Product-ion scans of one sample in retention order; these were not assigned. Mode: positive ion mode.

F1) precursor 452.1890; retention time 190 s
STRONG, 33-100% at m/z 435.1754	434.1166	393.1452	392.2407	378.0396	368.2077	357.0840	354.1451	313.1732	307.1634	243.1544	123.1050	120.0618	112.1114.

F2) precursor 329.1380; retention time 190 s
STRONG, 33-100% at m/z 155.0685	136.0771	109.0645.
MEDIUM, 8-33% at m/z 284.1726	228.1393	169.0881	166.0918	156.0841	139.1186	129.0674	125.0571	124.0736	123.0844	120.0819.

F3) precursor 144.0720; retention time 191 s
STRONG, 33-100% at m/z 115.0554	103.0577.
MEDIUM, 8-33% at m/z 142.0679	129.0683	128.0632	127.0551	118.0755	117.0706	98.0969	98.0802	91.0548	77.0382.
WEAK, 0-8% at m/z 117.0755	62.9352.

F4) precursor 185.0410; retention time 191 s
STRONG, 33-100% at m/z 167.0610	140.0503.
MEDIUM, 8-33% at m/z 168.0639.
WEAK, 0-8% at m/z 168.0757	141.0542	84.9598.

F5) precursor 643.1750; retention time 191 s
STRONG, 33-100% at m/z 497.1349.
MEDIUM, 8-33% at m/z 626.1978	625.2112	625.1806	498.1321	479.1251	335.0786.
WEAK, 0-8% at m/z 566.3313	480.1221	435.1827	370.1650	354.2173	338.1453	140.0621.

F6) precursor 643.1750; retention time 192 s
STRONG, 33-100% at m/z 625.2000	497.1336.
MEDIUM, 8-33% at m/z 625.1694	548.3104	499.1278	317.0670	309.0693	302.1278	298.1299	177.0727	156.0995.
WEAK, 0-8% at m/z 498.1449	469.5103	237.1028.

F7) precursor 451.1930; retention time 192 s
STRONG, 33-100% at m/z 407.2727	407.2555.
MEDIUM, 8-33% at m/z 395.1450	394.2306	392.2175	309.1142	299.1772	236.0668	235.0956	232.0756	179.0406	175.1581	172.1319	113.0441.

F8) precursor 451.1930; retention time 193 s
STRONG, 33-100% at m/z 407.2710	391.2051	374.1791	206.1212	183.0236.
MEDIUM, 8-33% at m/z 335.0858	324.1444	309.0228	299.1355	220.1180	217.0203	205.1393	154.0854	122.0981.

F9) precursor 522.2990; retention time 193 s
STRONG, 33-100% at m/z 505.2048	388.1340	373.1144	317.0805	291.1014	279.1071	279.0964	271.1391	257.1599	245.1191	165.0252	159.1556	116.0770	107.0870.

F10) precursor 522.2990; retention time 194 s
STRONG, 33-100% at m/z 505.2329	419.2032	418.0869	390.0735	375.1869	308.2002	305.0562	302.1741	281.1347	243.1226	216.1734	206.0657	120.0868	99.0897.

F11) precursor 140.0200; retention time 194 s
STRONG, 33-100% at m/z 113.0394.
MEDIUM, 8-33% at m/z 114.0451	114.0363	88.0245.
WEAK, 0-8% at m/z 115.0557	114.0537	99.0154	96.0481	90.0350	88.0176	87.0200	80.9453.

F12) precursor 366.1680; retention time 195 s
STRONG, 33-100% at m/z 266.1870.
MEDIUM, 8-33% at m/z 348.1952	267.1916.
WEAK, 0-8% at m/z 349.2214	331.1972	325.1357	307.1633	295.1633	242.0855	219.1424	219.0412	208.1357	161.0603	144.0772.

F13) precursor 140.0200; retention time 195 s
STRONG, 33-100% at m/z 113.0400.
MEDIUM, 8-33% at m/z 114.0352	80.9761.
WEAK, 0-8% at m/z 115.0564	87.0245	86.0148	80.9464	63.0250.

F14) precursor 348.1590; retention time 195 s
STRONG, 33-100% at m/z 348.1606	305.1291	275.1104	232.0517	228.0358	201.1213	193.9743	192.1063	175.9563	164.0735	160.0700	149.0234	138.0893	134.1223.

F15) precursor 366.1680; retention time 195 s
STRONG, 33-100% at m/z 266.1826.
MEDIUM, 8-33% at m/z 348.1704	267.1851.
WEAK, 0-8% at m/z 303.2284	258.1139	243.0704	194.1235	193.1049	191.0711	155.0894	137.0973	136.0732	121.0971	98.1020.

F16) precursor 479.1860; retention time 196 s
STRONG, 33-100% at m/z 251.1037.
MEDIUM, 8-33% at m/z 461.2539	418.1955	391.1593	252.1125	238.1154	223.1449	187.0855	179.1188	177.1025	166.0908	162.0730	146.0552	120.0703.

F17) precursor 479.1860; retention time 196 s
STRONG, 33-100% at m/z 251.1021.
MEDIUM, 8-33% at m/z 443.2339	234.1592	217.1730	199.0741	195.0783	148.0599	147.0530	111.0490	86.0986.
WEAK, 0-8% at m/z 433.1709	175.0884	168.1017	109.0707.

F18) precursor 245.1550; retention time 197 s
STRONG, 33-100% at m/z 86.0973.
MEDIUM, 8-33% at m/z 163.0897	160.1113	146.1038	95.0259	69.0699.
WEAK, 0-8% at m/z 187.0429	173.1157	148.0807	146.0983	138.0778	131.0525	129.0716	83.0904.

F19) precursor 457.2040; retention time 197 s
STRONG, 33-100% at m/z 229.1220	169.0990	169.0869.
MEDIUM, 8-33% at m/z 457.2106	420.1349	299.1379	235.1528	230.1289	229.1357	170.0870	154.1272	132.0219	120.0833	120.0763.

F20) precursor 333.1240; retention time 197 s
STRONG, 33-100% at m/z 204.9798.
MEDIUM, 8-33% at m/z 274.1169	273.0473	252.0843	251.0552	245.1440	243.1663	219.0872	216.1388	200.1145	126.0615	96.0793	70.0659	58.0703.

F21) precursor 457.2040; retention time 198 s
STRONG, 33-100% at m/z 229.1187	169.0860	120.0839.
MEDIUM, 8-33% at m/z 457.1982	357.1022	349.1816	340.2639	211.1494	209.1778	184.0846	153.0741	149.0280	120.0774	100.1151.

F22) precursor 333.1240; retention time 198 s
STRONG, 33-100% at m/z 204.9816	160.9947.
MEDIUM, 8-33% at m/z 316.1977	288.1669	258.1381	252.1418	220.1350	205.9840	204.9968	187.1070	157.0678	136.0672	123.0616	105.0457.

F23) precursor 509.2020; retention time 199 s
STRONG, 33-100% at m/z 492.1897	491.3427	451.1572	407.2029	395.2645	326.2338	296.0615	284.2118	276.1115	271.0951	269.0218	189.0884	142.0898	140.0581.

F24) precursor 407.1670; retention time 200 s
STRONG, 33-100% at m/z 390.1989	389.2141	332.2794	175.1179	149.0246	136.0649.
MEDIUM, 8-33% at m/z 389.1595	323.2183	323.2017	273.1468	229.0457	120.0790	113.0383	105.0374.

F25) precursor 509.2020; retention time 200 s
STRONG, 33-100% at m/z 492.2060	481.2441	396.1286	381.2883	360.1647	359.1715	311.1898	291.1329	240.1511	201.0891	184.0788	184.0677	151.1167	128.0801.

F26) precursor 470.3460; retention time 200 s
STRONG, 33-100% at m/z 453.3618	357.3033	354.2472	343.3068	340.2596	114.0914.
MEDIUM, 8-33% at m/z 466.3890	453.3467	402.1376	360.2254	209.1627	156.0751	136.0598	131.1204.

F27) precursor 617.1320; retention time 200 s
STRONG, 33-100% at m/z 600.1418	599.1502	599.1309	581.1360.
MEDIUM, 8-33% at m/z 600.1749	582.1345	510.1171	497.1057	330.0941	281.1403	254.1636.
WEAK, 0-8% at m/z 600.3533	563.1060	358.0750.

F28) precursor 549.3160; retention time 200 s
STRONG, 33-100% at m/z 532.2200	489.2227	439.0885	434.1777	426.1756	393.2352	369.0671	320.1415	311.1450	286.1514	265.0978	234.0775	112.0537	111.0482.

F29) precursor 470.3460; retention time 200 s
STRONG, 33-100% at m/z 453.3525	453.3385	453.1808	417.0717	343.3193	324.1559	268.0934	240.1253	230.2218	227.1478	227.0447	197.1656	185.1754	89.0365.

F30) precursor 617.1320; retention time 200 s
STRONG, 33-100% at m/z 600.1473	599.1459.
MEDIUM, 8-33% at m/z 600.1290	599.1222	498.1081	485.1655	459.0652	399.0714	368.1426	350.1177	274.2238	238.0396.
WEAK, 0-8% at m/z 496.2184	257.1268.

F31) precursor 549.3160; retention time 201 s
STRONG, 33-100% at m/z 549.3120	409.2036	406.2498	402.2610	393.2443	351.1492	308.1648	286.0768	254.1215	245.1194	242.0856	238.0800.
MEDIUM, 8-33% at m/z 248.1438	213.1672.

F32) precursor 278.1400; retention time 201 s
STRONG, 33-100% at m/z 201.0473	177.1171	121.0891.
MEDIUM, 8-33% at m/z 232.1722	162.0971	162.0903	134.0977.
WEAK, 0-8% at m/z 260.1636	178.1202	163.1009	160.1189	160.1121	107.0929.

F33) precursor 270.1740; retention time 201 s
STRONG, 33-100% at m/z 115.0764.
MEDIUM, 8-33% at m/z 228.0898	136.0861	123.0828	116.0781	97.0658	83.0877.
WEAK, 0-8% at m/z 243.1175	243.1039	238.0739	143.0833	134.0982	124.1138	120.0900.

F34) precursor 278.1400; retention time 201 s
STRONG, 33-100% at m/z 201.0459	177.1164	121.0898.
MEDIUM, 8-33% at m/z 232.1697	201.0564	162.0917	134.0971.
WEAK, 0-8% at m/z 177.1286	175.1020	168.0904	160.1109	159.1011	150.0916	122.0897.

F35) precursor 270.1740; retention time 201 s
STRONG, 33-100% at m/z 115.0761.
MEDIUM, 8-33% at m/z 243.1130	228.0903	136.1117	97.0669	83.0875.
WEAK, 0-8% at m/z 265.0353	179.1237	158.1059	156.1390	152.1117	123.0798	110.1059	109.1007.

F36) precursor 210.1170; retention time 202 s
STRONG, 33-100% at m/z 193.1396	192.1398	162.0944	138.0930.
MEDIUM, 8-33% at m/z 195.1052	148.0801	148.0721	137.0919	136.0754	107.0492.
WEAK, 0-8% at m/z 181.0956	142.0641	135.0815	110.0978.

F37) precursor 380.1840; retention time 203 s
STRONG, 33-100% at m/z 266.1849.
MEDIUM, 8-33% at m/z 363.1971	290.1257	267.1863	266.1996	226.1394.
WEAK, 0-8% at m/z 324.1913	318.1749	282.1613	178.1331	174.1183	140.0916	125.0780	112.1107.

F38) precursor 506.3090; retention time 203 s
STRONG, 33-100% at m/z 488.2242	407.1875	342.6957	341.0774	337.2070	332.0759	306.1413	296.1584	265.1245	263.1432	245.1361	192.1594	146.0695	130.0585.

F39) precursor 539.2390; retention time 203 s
STRONG, 33-100% at m/z 503.0985	407.2216	377.0653	372.1672	337.7664	249.1399	245.0853	238.0796	235.1107	206.0586	203.1400	131.0410	118.0549	102.0591.

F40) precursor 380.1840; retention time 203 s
STRONG, 33-100% at m/z 266.1838.
MEDIUM, 8-33% at m/z 380.1896	267.1880	266.1998	266.1017	222.0079	171.1164.
WEAK, 0-8% at m/z 336.1735	321.1501	217.1031	213.1113	174.0589	170.1314	124.1095.

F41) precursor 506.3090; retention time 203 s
STRONG, 33-100% at m/z 405.2542	388.0867	349.1988	288.1375	265.1310	265.1206	247.1207.
MEDIUM, 8-33% at m/z 488.3235	445.2778	392.2090	327.0253	261.0820	199.1872	193.0540.

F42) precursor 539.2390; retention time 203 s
STRONG, 33-100% at m/z 539.2342	522.2664	521.1922	468.1951	442.6665	316.2177	312.1452	296.2005	271.0776	251.1616	213.1369	208.0723	165.0962	158.0909.

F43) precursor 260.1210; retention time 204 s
STRONG, 33-100% at m/z 114.0924.
MEDIUM, 8-33% at m/z 214.1546	127.0586	97.0678.
WEAK, 0-8% at m/z 245.1545	242.0394	214.1403	160.0839	159.0486	146.0990	145.0948	143.0862	123.0835	106.0704.

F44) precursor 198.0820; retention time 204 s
STRONG, 33-100% at m/z 183.0678	180.0818	154.0658	152.1090	116.9782	110.0981	106.0707	104.0479	79.0580.
MEDIUM, 8-33% at m/z 157.0726	127.0547	107.0882	107.0505	93.0743.

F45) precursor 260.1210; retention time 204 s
STRONG, 33-100% at m/z 114.0949.
MEDIUM, 8-33% at m/z 245.0765	214.1443	189.0361	178.0894	160.1167	159.0493	148.0736	142.0182	131.0376	127.0547	114.0862	110.1022	83.0550.

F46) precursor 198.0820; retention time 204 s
STRONG, 33-100% at m/z 154.0685	152.1185	135.0774	128.0689	124.1187	116.9847	115.0032	110.9789	106.0687	104.0498	93.0746	81.0745	72.9877	67.0559.

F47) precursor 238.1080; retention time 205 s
STRONG, 33-100% at m/z 220.1343	192.1390.
MEDIUM, 8-33% at m/z 193.1416	137.0823	136.0767.
WEAK, 0-8% at m/z 202.1234	174.1264	162.0918	137.0904	133.1016	105.0699.

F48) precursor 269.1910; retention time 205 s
STRONG, 33-100% at m/z 170.1210	153.0904	109.1044.
MEDIUM, 8-33% at m/z 187.1435	171.1199	152.1101	135.0786	125.1038	125.0952	123.0844	110.1056	107.0892	95.0858	67.0534.

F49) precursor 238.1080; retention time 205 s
STRONG, 33-100% at m/z 220.1346	192.1392.
MEDIUM, 8-33% at m/z 162.0941	137.0857	136.0820	136.0754.
WEAK, 0-8% at m/z 221.1354	202.1263	193.1487	193.1396	174.1298	148.0772	133.1050	108.0858.

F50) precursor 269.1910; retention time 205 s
STRONG, 33-100% at m/z 170.1176	125.0953	109.1029.
MEDIUM, 8-33% at m/z 252.1503	187.1422	170.1281	153.0948	152.1124	148.1097	137.0894	123.0809	109.0815	108.0844	84.0531.

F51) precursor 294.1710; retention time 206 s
STRONG, 33-100% at m/z 276.1606	248.1701	192.1763	149.0276	110.1012	110.0932.
MEDIUM, 8-33% at m/z 276.1718	177.1135	149.0188	146.0604	136.0772	108.0803	101.0656	88.0221.

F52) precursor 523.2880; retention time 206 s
STRONG, 33-100% at m/z 477.2474	463.2058	461.1383	419.1745	416.3408	391.1882	363.2056	355.1822	324.1734	319.1674	274.1630	218.0940	212.0949	136.0805.

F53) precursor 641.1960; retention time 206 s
STRONG, 33-100% at m/z 623.2174	593.7289	495.1657	495.1469.
MEDIUM, 8-33% at m/z 623.3679	606.2267	563.1271	521.1288	446.1948	439.2314	353.0990	333.1049	315.0908	179.0912.

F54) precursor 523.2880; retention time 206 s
STRONG, 33-100% at m/z 523.2914.
MEDIUM, 8-33% at m/z 459.2243	407.1930	405.2451	405.2198	325.0379	315.1435	301.1299	261.1116	255.1534	229.0591	209.1390	206.0834	99.1065.

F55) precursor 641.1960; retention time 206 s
STRONG, 33-100% at m/z 496.1617	495.1476	472.2599	361.2054	333.1054.
MEDIUM, 8-33% at m/z 624.2132	623.4404	571.2935	403.0781	371.1930	323.1559	315.0854	280.0926	235.0755.

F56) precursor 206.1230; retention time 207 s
STRONG, 33-100% at m/z 188.1452	160.1090	159.1051	121.0891.
MEDIUM, 8-33% at m/z 174.1320	173.1170	160.1182	158.0986	158.0903	146.0974	145.0895	122.0994	120.0816	107.0633.

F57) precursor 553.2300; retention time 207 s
STRONG, 33-100% at m/z 492.0958	456.1521	411.0916	351.0696	337.1461	307.1393	303.1332	299.1318	287.1293	235.1144	219.0939	190.1364	166.0648	149.0617.

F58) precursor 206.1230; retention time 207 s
STRONG, 33-100% at m/z 188.1450	160.1130	159.1051	158.0983	121.0894.
MEDIUM, 8-33% at m/z 189.1464	174.1261	173.1224	172.1117	145.0936	122.0942	120.0818	106.0672.
WEAK, 0-8% at m/z 144.0832.

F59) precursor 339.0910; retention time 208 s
STRONG, 33-100% at m/z 207.0676	149.0249.
MEDIUM, 8-33% at m/z 322.2105	322.1843	293.1589	195.0749	164.1132	150.0287	137.0693	135.0824	118.0648	112.1133	110.0972	105.0347.

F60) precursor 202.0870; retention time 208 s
STRONG, 33-100% at m/z 174.0943	173.1237.
MEDIUM, 8-33% at m/z 188.0996	185.1450	174.1381	172.1226	162.0687	159.1011	141.0449	132.0782	131.0752	127.0117	121.1122	111.0774.

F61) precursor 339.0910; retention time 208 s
STRONG, 33-100% at m/z 207.0755	207.0664	149.0272	112.1131.
MEDIUM, 8-33% at m/z 292.2379	266.1925	233.1831	226.1293	215.1485	177.1408	167.0735	149.0204	144.1026	135.0778.

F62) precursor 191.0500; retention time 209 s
STRONG, 33-100% at m/z 173.0700	130.0674.
MEDIUM, 8-33% at m/z 155.0635	132.0445	120.0438	92.0512.
WEAK, 0-8% at m/z 174.0723	156.0661	131.0763	131.0684	130.0269	118.0641	109.0939	108.0843.

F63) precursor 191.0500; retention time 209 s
STRONG, 33-100% at m/z 173.0726	130.0659.
MEDIUM, 8-33% at m/z 174.0869	155.0608	132.0418	131.0749	120.0448	92.0504.
WEAK, 0-8% at m/z 174.0764	162.0944	159.1097	109.0850	108.0820	104.0543.

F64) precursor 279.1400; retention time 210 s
STRONG, 33-100% at m/z 201.0477	120.0803.
MEDIUM, 8-33% at m/z 202.0537	150.0920	121.0888.
WEAK, 0-8% at m/z 177.0768	103.0534	86.0960.

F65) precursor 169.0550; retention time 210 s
STRONG, 33-100% at m/z 151.0371	141.0686	123.0814	115.0618	115.0529	109.0633	109.0405	109.0282	97.0393	95.0859	91.0531	79.0602.
MEDIUM, 8-33% at m/z 127.0623	115.0432.

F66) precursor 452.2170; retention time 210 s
STRONG, 33-100% at m/z 452.2164	352.2243.
MEDIUM, 8-33% at m/z 417.2043	335.1129	311.1863	307.2555	292.1683	292.1154	285.0190	273.1374	255.1165	201.0952	145.1133	120.0803.

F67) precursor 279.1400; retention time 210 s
STRONG, 33-100% at m/z 201.0470	120.0808.
MEDIUM, 8-33% at m/z 150.0910.
WEAK, 0-8% at m/z 221.1187	202.0531	195.0879	121.0870	103.0615	86.1014.

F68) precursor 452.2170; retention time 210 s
STRONG, 33-100% at m/z 452.2145	378.1378	353.2263	352.2214	335.0974	310.1504	302.1580	270.0875	263.0324	247.0535	151.0123.
MEDIUM, 8-33% at m/z 298.1360	210.0900	120.0795.

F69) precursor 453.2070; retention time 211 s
STRONG, 33-100% at m/z 436.2227	404.1735	396.6761	365.1756	344.1671	295.1456	291.1297	257.0674	253.0846	222.1039	207.1012	169.0885	141.0547	124.0794.

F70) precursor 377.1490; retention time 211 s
STRONG, 33-100% at m/z 360.2415	360.2086	360.1830	359.2086	323.1964	272.1431	267.1053	230.0823	216.0073	200.1366	173.0702	164.1032	116.1045	116.0758.

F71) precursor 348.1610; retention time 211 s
STRONG, 33-100% at m/z 275.1532	261.1174	231.9975	226.2007	199.0976	199.0381	178.0941	157.0829	135.0868	135.0791	127.1067	115.0087	104.1098	93.0491.

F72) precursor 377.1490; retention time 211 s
STRONG, 33-100% at m/z 360.1925	360.1420	359.1696	287.1495	251.1451	228.1400	224.0824	220.1391	215.0835	200.0400	190.0233	182.1247	164.1094	102.0508.

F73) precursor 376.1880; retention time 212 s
STRONG, 33-100% at m/z 376.1834	359.1120	341.2147	333.2448	333.1348	323.1916	213.1369	186.1201	148.0801	145.0575	138.0611	114.0535	96.0518	93.0512.

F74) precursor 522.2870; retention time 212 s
STRONG, 33-100% at m/z 505.2650	504.1768	463.2666	412.1600	364.1838	343.1510	283.1675	279.1084	279.0445	242.1623	236.2150	214.0340	121.0895	84.0509.

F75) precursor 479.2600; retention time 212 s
STRONG, 33-100% at m/z 461.2667	450.2785	433.2543	337.1655	325.6655	322.1211	287.1779	279.0819	261.0809	248.1212	220.1119	208.1022	150.0216	122.1006.

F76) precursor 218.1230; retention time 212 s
STRONG, 33-100% at m/z 172.1176	160.1195	160.1086	146.0958	145.0859	142.0898.
MEDIUM, 8-33% at m/z 189.1023	174.1122	174.0955	161.1183	144.0889	134.0970	121.0864	120.0763.

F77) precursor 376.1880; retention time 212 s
STRONG, 33-100% at m/z 330.2169	323.1935	281.1266	262.1370	250.1469	247.1208	241.1563	222.0751	213.1355	205.0912	184.1586	178.0916	145.0931	128.0687.

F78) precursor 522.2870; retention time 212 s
STRONG, 33-100% at m/z 504.6643	479.2870	463.2935	395.1263	353.1567	316.0867	281.1482	242.0849	207.1420	177.0974	174.1525	147.0843.
MEDIUM, 8-33% at m/z 363.1223	281.1627.

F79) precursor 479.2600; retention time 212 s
STRONG, 33-100% at m/z 461.2538	438.1508	416.2018	379.2808	379.2645	329.1507	309.1250	224.1400	214.0777	211.0752	193.0653	174.0800	141.1053	131.0892.

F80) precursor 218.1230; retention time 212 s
STRONG, 33-100% at m/z 160.1126.
MEDIUM, 8-33% at m/z 188.1162	185.1310	175.1018	175.0851	172.1092	161.1272	161.1132	147.0987	146.1003	145.0870	144.0800	122.0993	98.1006.

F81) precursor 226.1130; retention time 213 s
STRONG, 33-100% at m/z 208.1340	152.0721.
MEDIUM, 8-33% at m/z 178.0853	164.0723	154.0857	153.0835	153.0736.
WEAK, 0-8% at m/z 209.1406	150.0920	140.0672	125.0828	124.0772	109.0670	81.0741.

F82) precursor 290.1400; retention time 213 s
STRONG, 33-100% at m/z 244.1687	232.1064	208.9943	186.1280	169.0881	122.0965	121.1072	111.1238	109.0720	109.0637	95.0564.
MEDIUM, 8-33% at m/z 208.1393	146.1009	123.0832.

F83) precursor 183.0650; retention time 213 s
STRONG, 33-100% at m/z 168.0691	128.0649	116.0629	115.0592	100.9341	97.9672.
MEDIUM, 8-33% at m/z 167.0678	144.9919	142.9074	118.0686	116.0577	115.0527	97.9748	94.0372.

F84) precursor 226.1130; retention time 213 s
STRONG, 33-100% at m/z 208.1417	208.1330	152.0710.
MEDIUM, 8-33% at m/z 209.1372	164.0713	154.0885	153.0861	153.0757	124.0788	109.0661.
WEAK, 0-8% at m/z 178.0947	178.0845	147.0844	124.8982.

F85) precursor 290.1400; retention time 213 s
STRONG, 33-100% at m/z 273.1555	259.1703	232.1349	174.1292	169.0829	162.1286	158.0784	153.0661	148.1085	146.1066	139.1156	132.0851	122.0984	122.0924.

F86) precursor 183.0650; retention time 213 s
STRONG, 33-100% at m/z 115.0565.
MEDIUM, 8-33% at m/z 168.0677	167.0645	148.0041	142.0631	140.0541	124.8962	106.0640	97.9717	95.0807	95.0524	93.0612	77.0413	56.9407.

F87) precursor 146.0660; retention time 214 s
STRONG, 33-100% at m/z 131.0801	131.0728.
MEDIUM, 8-33% at m/z 146.0653	130.0688	130.0628	128.0556	128.0445	117.0681	117.0528	107.0510	104.0693	91.0539	77.0404.
WEAK, 0-8% at m/z 100.8880.

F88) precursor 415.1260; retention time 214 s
STRONG, 33-100% at m/z 139.0744.
MEDIUM, 8-33% at m/z 398.2415	398.2289	397.1622	374.1764	284.1442	269.1023	211.1143	188.0392	143.0921	136.0656	130.0510	119.0935	114.0508.

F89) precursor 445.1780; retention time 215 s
STRONG, 33-100% at m/z 445.1772	428.2589	427.2038	386.2073	359.1021	320.2016	215.1393	213.1042	174.1518	135.0385	130.0548	107.0549	86.1055.
MEDIUM, 8-33% at m/z 243.1296.

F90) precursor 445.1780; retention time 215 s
STRONG, 33-100% at m/z 428.1824	413.1023	342.1323	304.1212	266.2011	201.1282	197.1202	185.1679	177.1069	157.1404	156.1358	147.0778	86.1015	74.0644.

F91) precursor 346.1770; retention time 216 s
STRONG, 33-100% at m/z 328.2065	284.2011.
MEDIUM, 8-33% at m/z 328.2211	264.1271	262.2152	257.1504	217.1072	212.1372	209.1364	167.0603	167.0483	149.0336	123.0866	107.0882.

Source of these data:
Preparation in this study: Root exudates analyzed by UPLC coupled to Xevo G2-XS Q-TOF mass spectrometer in fast DDA mode.
Run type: pooled QC
Dataset: CoverCrop RootExudates LCMS/MS DDA
